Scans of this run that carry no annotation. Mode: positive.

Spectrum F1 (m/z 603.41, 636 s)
300.91 (38)  352.88 (35)  385.29 (39)  392.16 (36)  474.79 (44)  510.76 (39)  522.75 (36)  555.79 (41)  601.46 (100)  603.41 (58)

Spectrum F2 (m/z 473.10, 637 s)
167.28 (40)  172.12 (40)  252.56 (38)  270.97 (79)  353.16 (40)  404.91 (37)  471.10 (100)  471.33 (69)  473.10 (53)  473.33 (56)

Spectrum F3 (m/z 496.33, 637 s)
99.97 (26)  158.96 (26)  226.95 (100)  300.88 (26)  340.69 (37)  362.94 (40)  426.82 (25)  429.30 (28)  430.92 (47)  496.30 (27)

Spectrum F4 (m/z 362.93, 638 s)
184.89 (26)  221.95 (38)  226.95 (100)  278.93 (29)  300.89 (48)  335.09 (29)  341.13 (27)  342.89 (32)  346.15 (30)  361.14 (27)

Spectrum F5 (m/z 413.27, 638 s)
124.12 (22)  181.90 (25)  243.07 (22)  283.87 (28)  322.87 (22)  326.96 (26)  361.26 (22)  408.82 (33)  413.26 (100)  413.28 (82)

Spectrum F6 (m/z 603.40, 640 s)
161.98 (51)  194.12 (49)  310.30 (55)  318.17 (46)  401.94 (43)  490.89 (40)  506.35 (46)  601.39 (59)  601.48 (58)  603.43 (100)

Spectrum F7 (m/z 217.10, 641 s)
115.37 (16)  117.98 (23)  119.06 (22)  136.44 (16)  160.89 (19)  200.94 (17)  215.09 (18)  217.11 (100)  217.14 (17)  217.17 (13)

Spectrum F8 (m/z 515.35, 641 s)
240.92 (40)  242.93 (57)  343.13 (44)  382.84 (54)  400.86 (42)  450.82 (41)  512.85 (44)  513.51 (47)  513.85 (41)  515.35 (100)

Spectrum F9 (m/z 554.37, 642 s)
348.92 (65)  349.87 (70)  460.81 (68)  466.86 (72)  467.25 (72)  526.21 (73)  540.50 (79)  551.63 (85)  551.89 (70)  552.35 (100)

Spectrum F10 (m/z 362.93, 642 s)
153.39 (32)  158.96 (94)  213.51 (24)  224.11 (31)  226.95 (100)  300.89 (30)  330.21 (29)  361.27 (29)  361.37 (27)  363.25 (29)

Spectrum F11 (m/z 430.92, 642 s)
157.00 (23)  158.97 (25)  195.57 (24)  225.20 (23)  226.95 (100)  254.87 (24)  300.88 (36)  301.89 (44)  371.16 (24)  429.31 (25)

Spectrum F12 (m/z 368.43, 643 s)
200.93 (12)  216.92 (16)  223.08 (11)  230.87 (12)  274.95 (16)  302.90 (12)  329.08 (13)  346.72 (16)  360.27 (14)  368.43 (100)

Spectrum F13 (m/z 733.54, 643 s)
106.95 (69)  157.08 (62)  273.17 (57)  382.88 (59)  539.75 (63)  588.25 (72)  656.77 (60)  677.45 (70)  677.95 (60)  733.56 (100)

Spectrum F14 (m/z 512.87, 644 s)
158.96 (55)  176.04 (58)  214.16 (64)  226.95 (54)  311.95 (58)  355.56 (58)  445.06 (67)  450.82 (59)  510.34 (55)  511.34 (100)

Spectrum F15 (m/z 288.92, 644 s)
120.10 (43)  122.06 (44)  199.89 (37)  201.93 (32)  201.95 (38)  222.90 (37)  240.92 (100)  268.93 (42)  288.92 (42)  289.12 (29)

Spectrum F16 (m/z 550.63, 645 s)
244.89 (24)  299.78 (29)  370.88 (30)  381.18 (24)  444.80 (32)  458.84 (26)  460.83 (23)  548.34 (27)  550.35 (24)  550.62 (100)

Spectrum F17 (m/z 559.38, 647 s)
183.22 (73)  226.96 (80)  240.93 (89)  300.89 (85)  308.91 (79)  420.88 (76)  444.89 (71)  548.89 (91)  559.19 (83)  559.39 (100)

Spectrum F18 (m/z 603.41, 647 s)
362.82 (37)  369.80 (48)  390.84 (40)  433.30 (38)  454.80 (46)  519.07 (38)  558.42 (37)  586.81 (39)  601.47 (100)  603.40 (50)

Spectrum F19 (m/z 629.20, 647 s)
292.42 (66)  293.87 (63)  444.98 (82)  564.77 (63)  567.77 (65)  567.81 (60)  627.48 (82)  628.87 (59)  629.19 (96)  629.45 (100)

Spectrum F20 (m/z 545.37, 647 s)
135.00 (67)  240.92 (54)  270.99 (35)  434.84 (37)  479.11 (42)  479.28 (44)  489.80 (36)  518.34 (37)  543.35 (57)  545.37 (100)

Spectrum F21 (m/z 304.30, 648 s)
148.62 (13)  160.91 (1)  212.23 (10)  219.94 (12)  261.89 (9)  278.96 (10)  280.24 (11)  302.19 (10)  304.30 (100)

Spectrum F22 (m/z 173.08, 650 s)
113.21 (30)  145.08 (70)  146.09 (76)  147.05 (100)  148.98 (90)  159.11 (74)  160.10 (100)  171.14 (70)  173.07 (78)

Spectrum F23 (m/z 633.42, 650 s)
111.12 (70)  158.96 (100)  184.89 (62)  362.93 (78)  363.82 (53)  418.82 (55)  430.92 (57)  465.74 (64)  591.38 (57)  633.42 (93)

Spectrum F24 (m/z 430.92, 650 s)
158.97 (18)  194.89 (12)  197.78 (14)  226.95 (100)  227.95 (14)  292.19 (13)  300.88 (18)  404.87 (14)  428.30 (12)  429.32 (15)

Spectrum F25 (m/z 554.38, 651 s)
270.29 (74)  348.90 (74)  379.97 (87)  448.77 (78)  483.83 (83)  551.36 (100)  551.62 (76)  552.36 (93)  552.63 (81)  554.37 (78)

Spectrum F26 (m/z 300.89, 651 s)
175.03 (48)  187.93 (50)  212.24 (56)  218.93 (41)  269.20 (40)  280.21 (41)  299.16 (100)  300.88 (70)  301.21 (51)  301.28 (56)

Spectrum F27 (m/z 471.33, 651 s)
116.05 (36)  129.99 (38)  216.09 (38)  227.17 (36)  265.96 (81)  343.23 (38)  406.06 (40)  422.79 (43)  471.10 (92)  471.33 (100)

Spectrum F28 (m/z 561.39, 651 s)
142.00 (39)  302.51 (40)  421.85 (37)  449.36 (100)  452.82 (51)  477.82 (50)  490.92 (45)  504.78 (37)  559.38 (99)  561.39 (70)

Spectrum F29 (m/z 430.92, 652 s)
158.96 (17)  199.55 (10)  226.95 (100)  294.94 (8)  322.87 (9)  389.29 (10)  428.23 (10)  428.30 (13)  429.02 (8)  431.18 (10)

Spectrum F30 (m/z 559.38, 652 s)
200.93 (34)  226.95 (35)  265.17 (32)  444.87 (45)  444.90 (41)  466.87 (37)  557.44 (72)  557.83 (31)  559.38 (100)  559.46 (34)

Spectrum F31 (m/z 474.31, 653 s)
298.85 (35)  322.87 (34)  430.82 (38)  471.11 (36)  471.33 (72)  471.34 (100)  472.23 (40)  474.11 (45)  474.31 (44)  474.36 (33)

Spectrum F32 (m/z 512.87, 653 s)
131.61 (43)  226.95 (40)  242.93 (36)  308.89 (51)  374.90 (37)  466.90 (38)  510.33 (100)  510.38 (48)  510.83 (71)  511.32 (74)

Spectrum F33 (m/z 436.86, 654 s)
159.96 (83)  177.67 (83)  199.06 (90)  240.92 (100)  284.96 (83)  300.88 (85)  371.18 (90)  371.20 (96)  435.23 (88)  437.23 (87)

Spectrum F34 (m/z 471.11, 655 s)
135.01 (61)  158.96 (45)  308.53 (47)  341.82 (48)  344.10 (60)  468.29 (62)  469.39 (73)  471.11 (83)  471.33 (100)  471.39 (59)

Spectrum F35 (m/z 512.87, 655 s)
190.87 (46)  280.92 (77)  306.89 (67)  362.92 (62)  400.84 (59)  443.31 (73)  449.82 (53)  450.82 (67)  510.85 (100)  511.32 (47)

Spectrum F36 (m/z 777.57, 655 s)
193.13 (100)  287.18 (83)  301.87 (100)  372.18 (83)  482.80 (90)  491.53 (85)  502.61 (83)  589.40 (85)  680.71 (90)  714.71 (93)

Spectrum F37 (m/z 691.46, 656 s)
226.95 (42)  293.96 (39)  362.93 (49)  415.80 (43)  445.31 (37)  580.74 (42)  599.81 (42)  605.79 (41)  648.72 (49)  691.46 (100)

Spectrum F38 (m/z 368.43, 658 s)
111.11 (19)  120.94 (16)  147.00 (16)  184.89 (14)  220.94 (14)  232.01 (15)  290.93 (19)  320.87 (21)  349.95 (13)  368.43 (100)

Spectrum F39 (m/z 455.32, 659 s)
128.55 (66)  218.93 (40)  226.95 (53)  240.91 (41)  277.21 (40)  385.18 (44)  430.80 (42)  452.29 (43)  453.31 (52)  455.31 (100)

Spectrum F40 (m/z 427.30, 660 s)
226.95 (100)  260.03 (23)  311.30 (29)  353.87 (24)  359.16 (24)  361.88 (25)  371.17 (24)  407.80 (23)  427.22 (30)  427.31 (81)

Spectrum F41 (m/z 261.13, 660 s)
146.27 (14)  191.93 (17)  218.94 (16)  243.25 (14)  245.12 (18)  259.14 (14)  259.31 (15)  259.58 (16)  261.13 (100)  261.16 (21)

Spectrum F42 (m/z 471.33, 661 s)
226.96 (37)  263.83 (39)  265.96 (54)  323.87 (48)  368.88 (39)  437.04 (36)  468.31 (43)  469.31 (49)  471.11 (100)  471.33 (49)

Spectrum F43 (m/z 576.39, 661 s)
308.91 (55)  324.86 (62)  364.85 (54)  371.17 (53)  398.81 (56)  448.91 (54)  542.35 (52)  574.39 (54)  574.43 (100)  576.41 (81)

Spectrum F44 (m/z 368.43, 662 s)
161.11 (30)  201.36 (33)  238.88 (29)  245.71 (26)  282.83 (30)  300.90 (32)  301.21 (43)  324.32 (35)  368.43 (100)  368.48 (32)

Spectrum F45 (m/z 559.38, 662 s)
194.25 (44)  216.92 (38)  222.91 (44)  226.96 (36)  322.87 (41)  444.89 (42)  497.85 (50)  548.72 (40)  557.44 (69)  559.39 (100)

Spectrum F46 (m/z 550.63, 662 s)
141.03 (22)  172.00 (25)  242.93 (21)  297.24 (24)  366.90 (22)  381.14 (21)  455.33 (21)  469.91 (20)  548.38 (21)  550.63 (100)

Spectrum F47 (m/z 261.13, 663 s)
115.97 (36)  157.63 (36)  168.04 (32)  174.74 (29)  201.87 (31)  218.90 (20)  246.12 (21)  259.16 (21)  261.13 (100)  261.18 (21)

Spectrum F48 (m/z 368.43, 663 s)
184.90 (18)  203.48 (17)  206.06 (15)  218.93 (17)  238.14 (13)  262.55 (14)  365.17 (23)  366.30 (13)  366.38 (18)  368.43 (100)

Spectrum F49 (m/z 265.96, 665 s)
101.71 (35)  129.99 (100)  156.90 (43)  158.97 (45)  219.03 (44)  244.05 (42)  251.13 (41)  252.89 (39)  264.17 (47)  266.06 (42)

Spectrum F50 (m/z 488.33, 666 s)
158.96 (39)  216.93 (60)  222.91 (51)  226.95 (40)  297.10 (41)  398.87 (100)  419.01 (45)  444.88 (45)  485.38 (50)  488.35 (57)

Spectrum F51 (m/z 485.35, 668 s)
172.13 (55)  180.59 (61)  295.10 (52)  322.86 (49)  419.88 (58)  436.87 (65)  482.81 (100)  483.32 (73)  483.39 (51)  485.38 (66)

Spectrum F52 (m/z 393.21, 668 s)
158.97 (46)  197.06 (35)  216.93 (32)  260.93 (40)  265.97 (33)  294.12 (32)  339.92 (32)  354.19 (35)  391.19 (40)  393.22 (100)

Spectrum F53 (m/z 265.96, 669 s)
129.99 (100)  132.98 (37)  178.16 (34)  218.94 (34)  223.04 (34)  225.13 (32)  248.12 (31)  266.06 (33)  266.14 (39)  266.17 (37)

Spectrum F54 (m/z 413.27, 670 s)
107.97 (36)  165.16 (29)  280.21 (30)  338.87 (31)  344.13 (30)  366.86 (29)  373.17 (32)  410.27 (32)  411.32 (35)  413.26 (100)

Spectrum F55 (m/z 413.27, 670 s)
104.93 (34)  243.94 (34)  301.14 (45)  314.34 (40)  322.85 (41)  372.17 (54)  373.16 (36)  411.29 (51)  413.27 (100)  413.32 (40)

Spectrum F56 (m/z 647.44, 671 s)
110.95 (34)  244.89 (38)  325.23 (39)  404.82 (35)  534.86 (40)  558.81 (38)  644.60 (35)  645.49 (40)  647.43 (100)  647.54 (34)

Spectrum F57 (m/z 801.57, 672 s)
138.45 (38)  382.30 (30)  430.84 (31)  444.79 (36)  458.29 (42)  498.90 (31)  664.47 (32)  691.71 (31)  725.74 (33)  801.57 (100)

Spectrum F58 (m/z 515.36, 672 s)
226.95 (55)  242.97 (41)  362.83 (35)  378.88 (40)  378.91 (33)  400.84 (37)  482.29 (38)  513.41 (74)  515.35 (100)  515.41 (67)

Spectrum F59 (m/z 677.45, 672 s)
158.97 (100)  402.84 (60)  452.82 (60)  465.21 (71)  612.31 (58)  640.37 (58)  675.46 (70)  675.54 (81)  677.49 (69)  677.71 (75)

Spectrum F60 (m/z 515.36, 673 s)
226.95 (54)  242.92 (57)  243.95 (95)  304.64 (44)  398.87 (48)  408.37 (47)  512.30 (61)  512.81 (47)  513.40 (70)  515.36 (100)

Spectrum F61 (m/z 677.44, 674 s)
158.96 (62)  262.90 (61)  332.88 (74)  402.05 (58)  495.91 (62)  504.81 (67)  515.90 (65)  600.35 (78)  641.93 (58)  677.45 (100)

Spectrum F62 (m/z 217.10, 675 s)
129.98 (27)  130.67 (21)  217.04 (13)  217.11 (100)  217.16 (20)

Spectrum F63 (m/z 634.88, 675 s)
158.97 (57)  182.02 (39)  226.95 (100)  240.95 (44)  430.91 (71)  498.88 (38)  504.26 (39)  589.09 (41)  632.45 (36)  632.61 (47)

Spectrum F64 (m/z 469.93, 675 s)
128.95 (42)  208.10 (47)  226.95 (44)  255.93 (43)  265.96 (100)  386.66 (49)  424.46 (42)  467.30 (46)  467.33 (44)  468.30 (61)

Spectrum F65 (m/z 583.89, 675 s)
114.45 (50)  165.06 (47)  222.91 (53)  226.95 (100)  243.94 (51)  302.21 (52)  402.82 (64)  482.36 (54)  581.40 (75)  581.89 (47)

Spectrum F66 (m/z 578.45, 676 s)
201.09 (53)  240.92 (45)  289.61 (47)  437.05 (50)  444.89 (48)  549.81 (44)  576.38 (89)  576.45 (54)  578.34 (100)  578.46 (75)

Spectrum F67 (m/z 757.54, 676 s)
156.55 (25)  215.65 (23)  226.97 (29)  321.32 (23)  362.93 (23)  514.81 (25)  536.75 (24)  690.67 (23)  690.92 (23)  757.54 (100)

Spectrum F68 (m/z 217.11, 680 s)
159.89 (11)  200.93 (9)  208.75 (1)  213.84 (14)  217.11 (100)  217.18 (10)  217.43 (3)

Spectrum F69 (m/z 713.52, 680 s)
238.97 (30)  330.88 (34)  371.16 (32)  380.87 (33)  602.86 (31)  670.81 (35)  711.01 (33)  711.43 (29)  711.48 (34)  713.52 (100)

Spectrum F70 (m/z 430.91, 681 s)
158.96 (15)  188.85 (7)  197.98 (9)  212.39 (8)  226.95 (100)  227.96 (13)  389.13 (8)  428.25 (7)  429.18 (7)  429.32 (10)

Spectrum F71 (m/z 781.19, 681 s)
294.71 (30)  395.35 (36)  408.81 (33)  559.34 (32)  699.75 (33)  730.30 (33)  738.80 (55)  779.52 (47)  781.19 (100)  781.55 (32)

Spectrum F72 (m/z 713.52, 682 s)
138.92 (12)  448.28 (15)  532.74 (14)  551.78 (13)  559.92 (16)  587.93 (13)  626.81 (13)  710.62 (15)  713.40 (17)  713.51 (100)

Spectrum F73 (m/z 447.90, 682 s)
158.97 (37)  173.07 (37)  226.95 (100)  243.94 (92)  311.14 (46)  342.85 (43)  427.20 (39)  445.29 (34)  445.31 (46)  446.28 (38)

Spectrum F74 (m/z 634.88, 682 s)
112.75 (20)  155.03 (25)  158.96 (43)  226.95 (54)  340.89 (21)  362.92 (100)  430.91 (30)  435.04 (21)  460.80 (19)  495.84 (21)

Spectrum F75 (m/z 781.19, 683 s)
215.15 (42)  410.74 (36)  461.83 (36)  484.79 (36)  574.13 (37)  597.74 (37)  665.06 (38)  685.47 (44)  777.57 (59)  781.19 (100)

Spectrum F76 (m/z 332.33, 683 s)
130.00 (37)  191.15 (40)  197.98 (34)  198.26 (39)  240.26 (31)  259.13 (33)  265.97 (34)  310.87 (43)  330.24 (28)  332.34 (100)

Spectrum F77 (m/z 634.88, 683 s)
158.96 (44)  176.98 (28)  226.95 (100)  362.93 (68)  430.92 (94)  496.82 (30)  498.91 (32)  586.77 (32)  599.90 (30)  635.03 (30)

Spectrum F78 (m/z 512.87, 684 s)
226.95 (52)  226.98 (48)  240.93 (56)  243.94 (79)  281.94 (47)  311.01 (44)  357.14 (44)  382.85 (44)  510.30 (54)  510.35 (100)

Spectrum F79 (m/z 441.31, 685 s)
226.96 (28)  308.91 (29)  310.26 (49)  348.90 (37)  371.16 (53)  372.16 (35)  389.19 (36)  422.83 (33)  431.94 (36)  441.31 (100)

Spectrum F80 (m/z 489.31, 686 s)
218.92 (65)  222.90 (42)  226.95 (87)  240.92 (82)  308.92 (39)  322.86 (37)  400.84 (38)  464.82 (36)  487.34 (100)  489.33 (36)

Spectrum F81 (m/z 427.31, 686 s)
169.05 (23)  185.12 (25)  215.14 (23)  226.95 (100)  328.29 (23)  358.15 (35)  360.85 (34)  362.93 (33)  424.78 (24)  427.30 (32)

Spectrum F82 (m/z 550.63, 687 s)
163.16 (40)  217.93 (33)  222.91 (35)  298.88 (35)  322.91 (35)  346.20 (35)  384.82 (29)  443.19 (43)  547.86 (30)  550.63 (100)

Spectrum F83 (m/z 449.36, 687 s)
149.03 (48)  162.90 (35)  184.89 (32)  226.95 (63)  232.89 (29)  242.93 (33)  382.30 (31)  447.25 (35)  449.08 (33)  449.36 (100)

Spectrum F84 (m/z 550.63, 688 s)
145.96 (32)  157.06 (30)  221.43 (27)  244.95 (29)  261.14 (32)  284.85 (29)  381.15 (37)  548.60 (27)  550.63 (100)  550.83 (36)

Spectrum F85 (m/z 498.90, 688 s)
158.97 (13)  226.95 (100)  265.97 (14)  314.26 (12)  368.93 (11)  375.13 (10)  428.33 (11)  438.83 (13)  439.91 (14)  496.33 (22)

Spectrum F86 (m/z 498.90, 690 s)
158.96 (44)  207.95 (27)  218.96 (23)  226.95 (100)  240.91 (22)  271.32 (24)  294.93 (22)  362.93 (32)  496.33 (45)  497.34 (29)

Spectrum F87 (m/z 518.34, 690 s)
185.90 (52)  226.95 (100)  313.00 (54)  379.91 (54)  488.43 (73)  515.42 (61)  515.79 (55)  516.48 (65)  518.33 (50)  518.37 (57)

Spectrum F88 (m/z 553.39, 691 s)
285.08 (10)  313.18 (29)  352.90 (16)  423.54 (10)  491.25 (10)  492.87 (10)  550.63 (33)  551.36 (17)  551.63 (20)  553.39 (100)

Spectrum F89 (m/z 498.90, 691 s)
158.96 (19)  191.36 (10)  226.84 (11)  226.95 (100)  227.96 (20)  362.94 (12)  390.88 (15)  463.28 (9)  496.33 (19)  497.35 (10)

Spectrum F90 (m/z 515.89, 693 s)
107.97 (67)  226.95 (100)  242.93 (71)  311.80 (77)  322.27 (70)  378.92 (91)  447.92 (77)  453.82 (78)  487.37 (67)  513.33 (65)

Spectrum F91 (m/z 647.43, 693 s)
312.88 (43)  330.89 (23)  334.87 (25)  558.80 (27)  562.40 (21)  577.47 (23)  631.34 (24)  644.42 (21)  645.45 (28)  647.44 (100)

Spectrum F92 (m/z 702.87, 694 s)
197.34 (32)  226.95 (48)  362.94 (63)  407.30 (34)  430.91 (100)  431.94 (28)  498.90 (34)  566.89 (31)  633.06 (31)  672.44 (30)

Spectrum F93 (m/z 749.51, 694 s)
136.01 (42)  158.96 (62)  265.97 (53)  387.22 (39)  424.28 (54)  467.31 (47)  532.85 (48)  685.95 (50)  697.87 (40)  749.51 (100)

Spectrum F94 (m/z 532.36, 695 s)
107.97 (38)  158.96 (37)  226.95 (100)  305.18 (35)  362.92 (37)  367.19 (41)  465.10 (38)  496.50 (39)  529.87 (41)  530.41 (49)

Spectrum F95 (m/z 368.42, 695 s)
151.15 (13)  178.10 (13)  181.95 (15)  234.90 (20)  249.11 (13)  269.14 (15)  324.36 (17)  366.16 (16)  368.16 (13)  368.43 (100)

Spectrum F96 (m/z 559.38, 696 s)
217.09 (39)  244.90 (48)  322.88 (39)  380.82 (41)  398.88 (39)  421.09 (42)  444.87 (64)  523.40 (40)  557.44 (63)  559.38 (100)

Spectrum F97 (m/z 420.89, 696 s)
168.45 (38)  216.92 (49)  218.92 (65)  240.92 (100)  283.59 (40)  308.90 (68)  376.89 (55)  418.36 (38)  419.28 (43)  420.89 (39)

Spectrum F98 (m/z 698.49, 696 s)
216.92 (50)  226.95 (85)  227.80 (43)  234.49 (46)  320.92 (42)  392.59 (45)  430.91 (100)  445.32 (42)  624.84 (46)  698.49 (98)

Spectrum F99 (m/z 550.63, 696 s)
226.95 (33)  255.36 (33)  265.96 (64)  420.84 (41)  480.26 (32)  488.82 (35)  518.84 (40)  547.39 (34)  548.34 (33)  550.63 (100)

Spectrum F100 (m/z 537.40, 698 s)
226.98 (11)  265.96 (29)  294.95 (11)  313.18 (12)  334.93 (11)  469.91 (11)  490.78 (13)  535.32 (11)  537.40 (100)  537.50 (11)

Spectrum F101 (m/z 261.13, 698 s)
101.95 (19)  106.99 (20)  123.94 (18)  177.10 (12)  212.00 (16)  229.40 (22)  248.13 (20)  249.12 (16)  261.08 (17)  261.13 (100)

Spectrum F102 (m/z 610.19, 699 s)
191.48 (48)  239.09 (47)  248.98 (48)  285.01 (64)  338.83 (43)  355.06 (54)  356.08 (51)  474.95 (50)  580.18 (51)  610.18 (100)

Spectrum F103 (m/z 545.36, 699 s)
192.08 (43)  226.95 (44)  243.94 (37)  247.03 (39)  276.93 (38)  363.70 (48)  411.07 (37)  543.38 (63)  543.47 (37)  545.36 (100)

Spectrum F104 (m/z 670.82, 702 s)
129.98 (66)  227.96 (66)  340.89 (63)  352.84 (69)  536.31 (64)  567.24 (63)  599.00 (67)  629.37 (67)  641.94 (100)  670.46 (69)

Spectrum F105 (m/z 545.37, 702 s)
129.98 (42)  216.93 (40)  226.95 (83)  275.11 (40)  394.59 (45)  506.70 (38)  512.30 (49)  531.38 (38)  543.38 (39)  545.36 (100)

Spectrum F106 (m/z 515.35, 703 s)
129.98 (47)  135.29 (64)  226.95 (87)  242.92 (48)  362.83 (73)  379.91 (51)  381.03 (48)  513.34 (67)  513.42 (58)  515.35 (100)

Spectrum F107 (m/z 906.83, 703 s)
186.13 (61)  226.95 (100)  362.93 (46)  634.87 (54)  640.83 (47)  659.72 (43)  770.84 (66)  775.13 (41)  818.75 (53)  836.35 (41)

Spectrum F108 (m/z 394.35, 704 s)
134.10 (23)  206.62 (20)  216.68 (19)  255.95 (17)  311.12 (20)  323.26 (28)  327.23 (26)  389.61 (20)  394.21 (23)  394.35 (100)

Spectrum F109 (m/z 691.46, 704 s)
114.67 (65)  153.01 (51)  158.96 (66)  216.92 (50)  226.96 (100)  255.17 (51)  426.37 (59)  622.98 (58)  689.52 (77)  691.45 (66)

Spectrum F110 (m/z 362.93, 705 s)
158.97 (92)  159.96 (13)  173.08 (12)  226.95 (100)  227.95 (13)  228.96 (14)  238.22 (13)  249.11 (12)  295.12 (14)  360.38 (16)

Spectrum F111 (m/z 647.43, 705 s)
184.89 (57)  234.99 (57)  250.12 (57)  270.98 (56)  378.90 (63)  430.92 (86)  507.83 (68)  512.84 (76)  611.44 (60)  647.43 (100)

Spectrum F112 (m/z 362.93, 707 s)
158.96 (82)  209.11 (20)  226.95 (100)  297.07 (21)  314.99 (20)  347.17 (23)  361.15 (36)  361.21 (18)  363.24 (21)  363.29 (26)

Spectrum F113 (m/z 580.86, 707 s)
107.97 (53)  222.91 (49)  244.90 (45)  293.93 (43)  330.89 (53)  383.84 (43)  447.91 (85)  534.86 (100)  577.88 (49)  578.37 (52)

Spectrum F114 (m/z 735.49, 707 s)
103.95 (27)  228.96 (27)  258.16 (31)  420.87 (29)  465.23 (26)  518.85 (24)  611.82 (24)  687.18 (27)  733.54 (31)  735.49 (100)

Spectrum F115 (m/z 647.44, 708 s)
226.95 (96)  240.92 (64)  325.87 (54)  330.90 (81)  430.91 (53)  483.85 (60)  555.81 (61)  601.42 (54)  643.43 (54)  647.44 (100)

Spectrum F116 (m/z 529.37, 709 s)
226.95 (100)  227.95 (35)  238.12 (29)  243.95 (29)  265.98 (28)  376.92 (34)  526.33 (55)  527.39 (28)  529.35 (27)  529.39 (78)

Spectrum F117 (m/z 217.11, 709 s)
103.43 (16)  117.07 (10)  123.08 (10)  138.71 (14)  172.11 (21)  186.11 (6)  200.93 (14)  215.17 (22)  215.25 (6)  217.10 (100)

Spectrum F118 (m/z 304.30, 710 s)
120.59 (18)  135.75 (18)  158.97 (17)  189.52 (17)  197.97 (17)  284.03 (18)  296.13 (17)  301.78 (23)  304.21 (17)  304.30 (100)

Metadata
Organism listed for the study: Montastraea annularis
Acquired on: maXis
Method: maXis
Dataset: M annularis microbial community isolates
